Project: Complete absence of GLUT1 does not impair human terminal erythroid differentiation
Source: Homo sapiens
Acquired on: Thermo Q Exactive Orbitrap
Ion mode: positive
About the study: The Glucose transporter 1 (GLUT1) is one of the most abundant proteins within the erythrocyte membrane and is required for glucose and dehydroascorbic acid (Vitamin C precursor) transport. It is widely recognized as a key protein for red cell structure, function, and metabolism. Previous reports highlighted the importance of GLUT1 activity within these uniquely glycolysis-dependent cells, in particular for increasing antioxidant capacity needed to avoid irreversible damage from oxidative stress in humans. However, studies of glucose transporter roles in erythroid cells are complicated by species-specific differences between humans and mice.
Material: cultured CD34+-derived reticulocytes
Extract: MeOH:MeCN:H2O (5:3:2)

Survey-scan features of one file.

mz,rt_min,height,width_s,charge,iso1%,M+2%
113.9640,0.18,1.3e6,29,-,-,-
141.9586,0.18,1.0e6,29,-,-,-
87.0047,0.18,3.6e5,27,-,-,-
87.0811,0.37,7.9e5,30,-,-,-
225.2048,0.53,5.9e5,2,-,-,-
89.5074,0.53,5.7e5,4,-,-,-
85.0892,0.54,8.3e6,3,1,1,-
93.6024,0.54,5.4e6,3,1,1,-
71.0738,0.54,2.2e6,3,-,-,-
102.1156,0.54,1.6e6,3,-,-,-
85.5910,0.54,1.0e6,3,-,-,-
79.5870,0.54,6.2e5,3,-,-,-
94.1041,0.54,5.6e5,3,-,-,-
112.1124,0.55,6.5e6,5,1,8,-
72.0816,0.55,1.0e6,4,1,4,-
84.0815,0.55,9.8e5,5,-,-,-
245.2334,0.55,4.3e5,5,-,-,-
168.4444,0.55,2.1e6,3,3,24,-
252.1627,0.55,1.4e6,2,2,24,-
271.1975,0.55,4.3e5,2,1,18,12
71.5303,0.55,2.8e5,1,-,-,-
74.0330,0.56,8.6e5,2,-,-,-
74.0343,0.56,4.2e5,2,-,-,-
241.9993,0.56,3.6e5,2,1,27,31
132.0768,0.56,2.5e5,2,-,-,-
82.5377,0.56,7.6e6,2,1,1,-
73.5326,0.56,7.1e6,2,1,1,-
110.0090,0.56,6.6e6,2,1,3,14
128.0194,0.56,3.7e6,2,1,3,15
71.0299,0.56,3.1e6,2,-,-,-
82.0145,0.56,2.7e6,2,1,2,14
151.0352,0.56,2.5e6,2,1,5,13
94.0457,0.56,1.8e6,2,-,-,-
83.5366,0.56,1.2e6,2,-,-,-
74.5314,0.56,1.0e6,2,-,-,-
100.0249,0.56,1.0e6,2,1,12,15
83.0382,0.56,1.0e6,2,-,-,-
131.1179,0.56,9.6e5,2,1,7,-
111.0099,0.56,8.9e5,2,1,6,3
123.0405,0.56,6.3e5,2,1,5,17
72.0287,0.56,5.2e5,2,-,-,-
83.0394,0.56,4.5e5,2,-,-,-
71.5304,0.56,4.1e5,2,-,-,-
223.9888,0.56,3.7e5,2,1,26,29
83.0153,0.56,3.6e5,2,-,-,-
152.0360,0.56,3.2e5,2,1,12,8
126.5947,0.56,3.1e5,2,-,-,-
272.9440,0.57,1.3e6,2,1,13,12
225.2048,0.57,5.7e5,2,1,12,-
204.9568,0.57,5.6e5,2,1,9,16
147.1127,0.57,4.3e5,3,-,-,-
168.1470,0.57,2.5e5,2,-,-,-
203.2227,0.58,4.3e7,2,1,11,1
129.1387,0.58,8.7e6,5,1,8,-
147.1685,0.58,8.1e5,5,-,-,-
204.2202,0.58,5.6e5,2,1,12,-
288.9178,0.58,4.6e5,2,1,13,19
408.9187,0.58,4.2e5,2,1,18,12
340.9314,0.58,3.3e5,2,-,-,-
424.8926,0.58,2.8e5,2,-,-,-
146.1651,0.59,1.1e7,5,1,0,-
215.2229,0.59,2.6e6,5,1,14,-
130.0863,0.59,3.6e5,3,-,-,-
191.0765,0.59,2.8e5,2,-,-,-
226.9512,0.59,2.7e7,2,1,4,1
242.9252,0.59,2.3e7,2,1,3,7
90.9772,0.59,1.8e7,2,1,1,-
158.9640,0.59,1.0e7,2,1,2,1
446.8871,0.59,4.8e6,1,1,8,6
378.8997,0.59,4.7e6,2,1,6,7
430.9132,0.59,4.3e6,1,1,7,2
362.9258,0.59,3.8e6,1,1,6,2
462.8609,0.59,2.8e6,1,1,8,13
394.8737,0.59,2.8e6,2,1,6,13
514.8745,0.59,2.5e6,1,1,8,8
582.8618,0.59,2.2e6,1,1,10,9
498.9005,0.59,2.1e6,1,1,8,-
566.8879,0.59,1.9e6,1,1,8,3
650.8489,0.59,1.8e6,1,1,10,8
718.8362,0.59,1.8e6,1,1,14,10
310.9124,0.59,1.6e6,2,-,-,-
530.8484,0.59,1.5e6,1,-,-,-
786.8234,0.59,1.5e6,1,1,17,9
598.8356,0.59,1.4e6,1,1,9,15
702.8623,0.59,1.4e6,2,1,16,-
734.8101,0.59,1.4e6,1,1,17,16
634.8751,0.59,1.3e6,2,1,10,-
802.7975,0.59,1.3e6,1,1,15,15
666.8228,0.59,1.2e6,1,-,-,-
770.8494,0.59,1.0e6,2,1,15,-
854.8107,0.59,1.0e6,2,1,20,-
870.7846,0.59,1.0e6,1,-,-,-
478.8348,0.59,1.0e6,1,-,-,-
294.9386,0.59,1.0e6,2,-,-,-
410.8472,0.59,8.6e5,1,-,-,-
838.8369,0.59,7.0e5,2,-,-,-
750.7844,0.59,6.8e5,1,-,-,-
818.7716,0.59,6.5e5,1,-,-,-
922.7983,0.59,5.8e5,1,-,-,-
938.7721,0.59,5.7e5,1,-,-,-
